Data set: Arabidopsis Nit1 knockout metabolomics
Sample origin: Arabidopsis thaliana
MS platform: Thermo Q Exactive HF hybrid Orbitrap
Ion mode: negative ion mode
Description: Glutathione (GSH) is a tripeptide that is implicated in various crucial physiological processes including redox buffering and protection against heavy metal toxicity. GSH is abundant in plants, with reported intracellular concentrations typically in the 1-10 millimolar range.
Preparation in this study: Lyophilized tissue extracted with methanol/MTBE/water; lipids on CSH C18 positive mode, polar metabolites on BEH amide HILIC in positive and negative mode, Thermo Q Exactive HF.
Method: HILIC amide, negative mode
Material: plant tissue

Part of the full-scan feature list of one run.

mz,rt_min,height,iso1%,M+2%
196.976,8.60,3.0e5,-,-
388.150,8.60,2.9e5,-,-
194.041,8.61,3.2e5,-,-
263.100,8.61,4.0e6,9,-
285.082,8.61,2.3e6,8,-
111.019,8.61,1.1e6,-,-
130.633,8.61,9.2e5,-,-
70.029,8.61,8.6e5,-,-
131.458,8.61,8.3e5,-,-
301.056,8.61,5.6e5,-,-
269.027,8.61,4.3e5,-,-
71.024,8.61,3.0e5,-,-
473.163,8.62,2.1e6,17,-
186.051,8.62,7.4e5,-,-
199.033,8.62,4.4e5,-,-
132.896,8.62,3.6e5,-,-
96.008,8.62,3.2e5,-,-
248.024,8.62,3.0e5,-,-
129.232,8.62,3.0e5,-,-
100.932,8.63,4.0e5,-,-
292.068,8.64,1.2e6,-,-
277.104,8.64,6.5e5,-,-
344.083,8.64,2.8e5,-,-
497.121,8.64,2.7e5,-,-
306.077,8.64,2.7e5,-,-
108.011,8.65,9.7e5,-,-
147.042,8.65,3.8e6,-,-
150.022,8.65,1.2e6,-,-
151.076,8.65,9.3e5,-,-
194.012,8.65,9.1e5,-,-
120.011,8.65,5.2e5,-,-
232.932,8.65,4.4e5,-,-
161.056,8.65,4.1e5,-,-
322.101,8.65,3.2e5,-,-
215.032,8.66,1.8e6,-,-
148.057,8.66,1.1e6,-,-
143.912,8.66,1.1e6,-,-
148.225,8.66,1.0e6,-,-
105.074,8.66,8.7e5,-,-
146.531,8.66,8.5e5,-,-
188.056,8.66,7.2e5,-,-
261.025,8.66,4.4e5,-,-
253.039,8.66,4.2e5,-,-
167.034,8.66,4.0e5,-,-
324.076,8.66,3.8e5,-,-
130.047,8.66,3.6e5,-,-
488.163,8.67,4.2e6,20,-
275.041,8.67,4.0e6,11,-
221.066,8.67,3.5e6,-,-
202.035,8.67,3.4e6,-,-
129.018,8.67,2.5e6,-,-
301.020,8.67,2.4e6,19,-
87.007,8.67,1.4e6,-,-
209.012,8.67,1.4e6,-,-
283.050,8.67,1.4e6,-,-
175.024,8.67,1.3e6,-,-
331.055,8.67,1.3e6,-,-
235.046,8.67,1.2e6,-,-
241.047,8.67,1.1e6,-,-
105.018,8.67,9.8e5,-,-
174.040,8.67,9.4e5,-,-
265.057,8.67,9.2e5,-,-
173.008,8.67,9.2e5,-,-
71.012,8.67,9.1e5,-,-
266.071,8.67,8.3e5,-,-
158.045,8.67,8.0e5,-,-
99.008,8.67,8.0e5,-,-
263.060,8.67,7.2e5,-,-
255.055,8.67,6.9e5,-,-
598.095,8.67,6.7e5,-,-
276.036,8.67,6.2e5,-,-
209.030,8.67,6.2e5,-,-
118.050,8.67,6.1e5,-,-
155.045,8.67,6.1e5,-,-
352.071,8.67,6.0e5,-,-
96.968,8.67,5.9e5,-,-
85.028,8.67,5.8e5,-,-
111.008,8.67,5.7e5,-,-
291.036,8.67,5.7e5,-,-
223.046,8.67,5.6e5,-,-
72.008,8.67,5.5e5,-,-
118.998,8.67,5.4e5,-,-
383.115,8.67,5.3e5,-,-
353.037,8.67,5.3e5,-,-
245.971,8.67,5.2e5,-,-
233.030,8.67,5.1e5,-,-
211.024,8.67,4.9e5,-,-
75.007,8.67,4.9e5,-,-
234.025,8.67,4.8e5,-,-
183.970,8.67,4.6e5,-,-
136.990,8.67,4.6e5,-,-
236.060,8.67,4.3e5,-,-
184.025,8.67,4.3e5,-,-
148.032,8.67,4.1e5,-,-
238.075,8.67,3.5e5,-,-
319.031,8.67,1.4e6,-,-
101.023,8.67,1.3e6,-,-
316.068,8.67,1.2e6,-,-
336.094,8.67,9.7e5,-,-
325.114,8.67,6.7e5,-,-
337.064,8.67,6.3e5,-,-
419.047,8.67,6.1e5,-,-
114.055,8.67,6.0e5,-,-
263.089,8.67,6.0e5,-,-
204.051,8.67,5.7e5,-,-
194.049,8.67,5.3e5,-,-
182.976,8.67,5.2e5,-,-
219.051,8.67,4.5e5,-,-
286.974,8.67,4.1e5,-,-
236.078,8.68,4.2e5,-,-
145.561,8.69,4.8e5,-,-
134.017,8.70,3.8e6,-,-
278.052,8.70,3.6e6,13,-
193.035,8.70,2.1e6,-,-
280.104,8.70,1.4e6,6,-
161.008,8.70,1.2e6,-,-
516.205,8.70,1.1e6,19,-
227.115,8.70,1.1e6,-,-
321.142,8.70,1.1e6,-,-
132.040,8.70,7.7e5,-,-
343.124,8.70,7.6e5,-,-
96.044,8.70,6.3e5,-,-
217.083,8.70,6.0e5,-,-
219.098,8.70,5.4e5,-,-
252.044,8.70,4.9e5,-,-
218.067,8.70,4.7e5,-,-
305.045,8.70,4.2e5,-,-
218.030,8.70,4.0e5,-,-
103.002,8.70,3.6e5,-,-
116.034,8.70,3.5e5,-,-
190.035,8.70,3.4e5,-,-
127.003,8.70,3.3e5,-,-
132.029,8.70,3.2e5,-,-
306.142,8.70,3.1e5,-,-
371.166,8.71,4.8e5,-,-
248.078,8.72,1.8e6,9,-
237.084,8.72,1.0e6,-,-
242.052,8.72,6.6e5,-,-
133.019,8.72,4.3e5,-,-
232.046,8.72,4.3e5,-,-
133.007,8.72,3.9e5,-,-
259.066,8.72,3.5e5,-,-
604.175,8.72,3.3e5,-,-
267.072,8.73,2.2e6,-,-
91.002,8.73,1.9e6,-,-
389.145,8.73,6.0e5,-,-
231.023,8.73,3.9e5,-,-
556.166,8.75,1.4e6,17,-
162.076,8.75,4.3e5,-,-
477.113,8.75,7.4e5,17,-
429.105,8.75,5.0e5,-,-
299.026,8.75,3.9e5,-,-
72.992,8.75,2.8e5,-,-
129.018,8.76,6.3e5,-,-
403.054,8.76,3.1e5,12,-
146.965,8.78,5.7e5,-,-
278.088,8.79,5.3e5,17,-
254.016,8.79,3.1e5,-,-
219.098,8.80,8.2e5,9,-
435.136,8.80,5.6e5,18,-
306.077,8.81,4.3e6,11,4
483.105,8.81,3.7e6,20,12
332.084,8.81,3.5e6,10,4
124.983,8.81,2.7e6,-,-
163.060,8.81,2.4e6,9,-
416.142,8.81,3.6e5,-,-
374.131,8.81,3.2e5,-,-
269.088,8.82,2.3e6,10,-
401.142,8.82,6.2e5,-,-
387.115,8.82,2.8e6,14,5
113.035,8.82,1.5e6,-,-
129.018,8.82,1.3e6,-,-
101.023,8.82,1.3e6,4,-
89.023,8.82,1.3e6,-,-
105.018,8.82,8.1e5,-,-
341.109,8.82,7.9e5,13,-
74.023,8.82,5.4e5,-,-
119.034,8.82,5.4e5,-,-
113.023,8.82,3.4e5,-,-
127.050,8.82,3.0e5,-,-
473.163,8.83,5.2e5,-,-
146.064,8.83,4.1e5,-,-
171.006,8.85,3.7e6,3,-
224.077,8.85,2.5e6,8,-
100.039,8.85,1.1e6,-,-
112.985,8.85,7.2e5,-,-
160.061,8.85,6.8e5,-,-
98.024,8.85,2.7e5,-,-
124.983,8.85,3.5e6,-,-
255.106,8.85,2.9e6,6,-
239.077,8.85,2.0e6,-,-
201.135,8.85,1.0e6,-,-
228.036,8.85,8.8e5,-,-
358.158,8.85,5.6e5,-,-
175.072,8.85,4.4e5,-,-
154.998,8.85,4.2e5,-,-
507.157,8.85,3.6e5,25,-
212.041,8.85,3.3e5,-,-
216.024,8.85,2.7e5,-,-
331.089,8.86,2.8e5,-,-
101.023,8.87,9.2e5,-,-
291.047,8.87,5.0e5,-,-
224.068,8.87,4.2e5,-,-
178.017,8.87,2.9e5,-,-
217.992,8.88,5.7e5,-,-
206.067,8.88,3.8e5,-,-
346.056,8.88,1.7e6,10,-
146.965,8.88,1.5e6,-,-
250.018,8.89,5.8e5,11,-
280.029,8.89,2.8e5,-,-
317.055,8.91,3.0e6,10,4
164.056,8.91,4.5e5,-,-
254.016,8.91,3.6e5,-,-
167.996,8.91,2.9e5,-,-
299.100,8.91,2.2e6,12,-
406.121,8.91,1.4e6,16,-
343.125,8.91,3.3e5,-,-
132.985,8.93,3.1e5,-,-
134.017,8.94,1.5e6,-,-
168.980,8.94,1.4e6,-,-
243.018,8.94,1.4e6,6,4
231.932,8.94,1.1e6,-,-
217.083,8.94,7.1e5,9,-
469.090,8.94,5.6e5,16,11
78.958,8.94,4.8e5,-,-
328.059,8.94,3.8e5,-,-
613.162,8.95,4.3e5,20,-
330.068,8.95,4.1e5,-,-
76.519,8.95,2.8e5,-,-
91.003,8.96,1.7e6,-,-
474.059,8.96,4.7e5,13,-
249.055,8.97,3.2e5,-,-
166.974,8.98,2.8e6,3,-
323.029,8.99,1.4e6,10,2
229.012,8.99,5.9e5,-,-
229.083,8.99,4.7e5,-,-
61.987,8.99,4.1e6,-,-
101.023,8.99,8.6e5,-,-
353.037,8.99,3.6e5,8,-
410.061,9.01,6.7e5,16,-
566.115,9.01,3.1e5,24,-
224.067,9.02,1.9e6,8,-
134.017,9.02,1.2e6,-,-
113.034,9.02,1.1e6,-,-
507.146,9.02,6.9e5,23,-
438.137,9.02,4.8e5,18,-
60.519,9.02,4.2e5,-,-
264.060,9.02,4.2e5,8,-
243.075,9.02,4.0e5,-,-
480.148,9.02,3.6e5,21,-
187.941,9.02,3.5e5,-,-
101.023,9.04,9.8e5,4,-
276.073,9.04,4.9e5,-,-
361.099,9.04,3.5e5,-,-
164.056,9.04,3.1e5,-,-
91.002,9.05,2.2e6,-,-
391.110,9.05,6.9e5,19,-
433.120,9.05,3.9e5,19,-
370.111,9.05,3.7e5,-,-
203.067,9.06,6.0e5,-,-
114.018,9.06,4.5e5,-,-
415.055,9.07,6.7e5,-,-
290.069,9.07,3.7e5,-,-
474.147,9.07,2.9e5,-,-
91.058,9.08,1.6e6,-,-
137.033,9.08,3.3e5,-,-
132.986,9.08,2.7e5,-,-
134.042,9.09,2.0e6,-,-
91.002,9.09,2.0e6,-,-
251.041,9.09,1.5e6,-,-
133.026,9.09,8.6e5,-,-
87.007,9.09,8.3e5,-,-
75.007,9.09,5.4e5,-,-
105.018,9.09,4.0e5,-,-
403.054,9.09,2.9e5,-,-
307.115,9.09,3.9e6,11,-
114.019,9.09,1.9e6,-,-
193.035,9.09,1.8e6,-,-
275.041,9.09,1.7e6,12,-
287.050,9.09,1.6e6,10,-
278.052,9.09,1.3e6,-,-
202.035,9.09,1.3e6,4,-
271.050,9.09,1.2e6,-,-
71.012,9.09,8.2e5,-,-
293.099,9.09,8.2e5,22,-
385.045,9.09,7.7e5,-,-
259.057,9.09,7.6e5,-,-
232.046,9.09,7.1e5,10,-
319.031,9.09,6.3e5,-,-
241.047,9.09,6.2e5,-,-
335.026,9.09,6.0e5,-,-
235.046,9.09,6.0e5,-,-
220.046,9.09,5.8e5,-,-
223.046,9.09,5.4e5,-,-
177.040,9.09,5.4e5,-,-
297.083,9.09,4.9e5,-,-
217.083,9.09,4.8e5,-,-
308.099,9.09,4.4e5,-,-
303.024,9.09,3.8e5,-,-
149.008,9.09,3.7e5,-,-
225.004,9.09,2.9e5,-,-
133.901,9.09,2.7e5,-,-
218.013,9.10,7.4e5,-,-
315.097,9.10,6.5e5,-,-
111.008,9.10,5.0e5,-,-
118.997,9.10,3.0e5,-,-
233.030,9.10,2.9e5,-,-
245.055,9.11,4.9e5,-,-
209.030,9.11,4.4e5,-,-
168.042,9.12,3.7e6,5,-
78.958,9.12,1.9e6,-,-
387.057,9.12,3.8e5,-,-
369.085,9.12,3.6e5,-,-
500.069,9.12,2.9e5,-,-
187.119,9.12,2.3e6,9,-
230.007,9.12,1.3e6,-,-
417.035,9.12,5.7e5,-,-
293.028,9.12,5.2e5,-,-
439.086,9.12,4.7e5,-,-
335.039,9.12,4.2e5,-,-
272.993,9.12,4.1e5,-,-
362.037,9.12,3.8e5,-,-
196.894,9.12,3.6e5,-,-
195.991,9.12,3.1e5,-,-
273.026,9.12,2.8e5,-,-
280.036,9.13,2.1e6,-,-
475.990,9.13,1.3e6,-,-
140.011,9.13,6.5e5,-,-
573.967,9.13,5.0e5,-,-
285.097,9.13,3.5e5,-,-
91.002,9.14,2.0e6,-,-
294.928,9.14,7.0e5,-,-
97.973,9.14,6.8e5,-,-
97.231,9.14,2.8e5,-,-
96.706,9.14,2.8e5,-,-
142.974,9.15,1.3e6,-,-
378.013,9.15,1.0e6,-,-
481.076,9.15,4.1e5,-,-
414.846,9.15,3.9e5,-,-
250.093,9.15,3.8e5,-,-
73.231,9.15,3.5e5,-,-
297.083,9.15,3.5e5,-,-
95.812,9.15,3.2e5,-,-
383.099,9.15,2.9e5,-,-
233.151,9.16,1.1e6,-,-
285.122,9.16,5.9e5,-,-
158.925,9.16,2.0e6,-,-
80.962,9.16,3.9e5,-,-
488.878,9.17,3.5e5,-,-
237.989,9.17,2.8e5,-,-
194.963,9.18,4.0e5,-,-
164.956,9.18,2.9e5,-,-
95.813,9.18,2.7e5,-,-
176.926,9.19,3.6e6,-,-
172.061,9.19,2.6e6,6,-
390.901,9.19,1.5e6,-,-
182.012,9.19,1.4e6,-,-
194.896,9.19,1.3e6,-,-
216.928,9.19,4.7e5,-,-
270.039,9.19,3.6e5,-,-
91.002,9.19,1.9e6,-,-
194.998,9.19,7.8e5,-,-
513.123,9.19,6.6e5,-,-
461.152,9.19,3.3e5,-,-
96.972,9.21,1.5e6,-,-
96.986,9.21,1.8e6,-,-
96.959,9.21,8.5e5,-,-
412.883,9.21,8.0e5,-,-
391.077,9.21,5.9e5,-,-
254.071,9.21,3.2e5,-,-
473.152,9.22,1.2e6,-,-
174.937,9.22,1.0e6,-,-
314.906,9.22,9.3e5,-,-
364.066,9.22,4.5e5,-,-
571.129,9.22,3.4e5,-,-
308.099,9.24,1.2e6,13,-
96.985,9.24,1.1e6,-,-
96.973,9.24,1.2e6,-,-
96.974,9.24,5.1e5,-,-
266.088,9.24,5.0e5,-,-
75.007,9.24,2.8e5,-,-
304.992,9.24,2.8e5,-,-
96.959,9.25,8.4e5,-,-
213.078,9.26,3.3e5,-,-
140.982,9.27,7.4e5,-,-
127.003,9.27,2.9e5,-,-
293.045,9.29,2.7e6,8,5
300.049,9.29,1.8e6,9,-
398.026,9.29,1.2e6,8,-
301.020,9.29,1.2e6,14,-
406.076,9.29,6.1e5,12,-
263.041,9.29,5.4e5,-,-
196.894,9.29,4.6e5,-,-
293.029,9.29,3.8e5,-,-
219.062,9.29,3.0e5,-,-
276.989,9.30,1.9e6,4,-
91.003,9.30,1.9e6,-,-
203.067,9.30,1.2e6,7,-
301.045,9.30,3.9e5,-,-
455.991,9.30,3.7e5,-,-
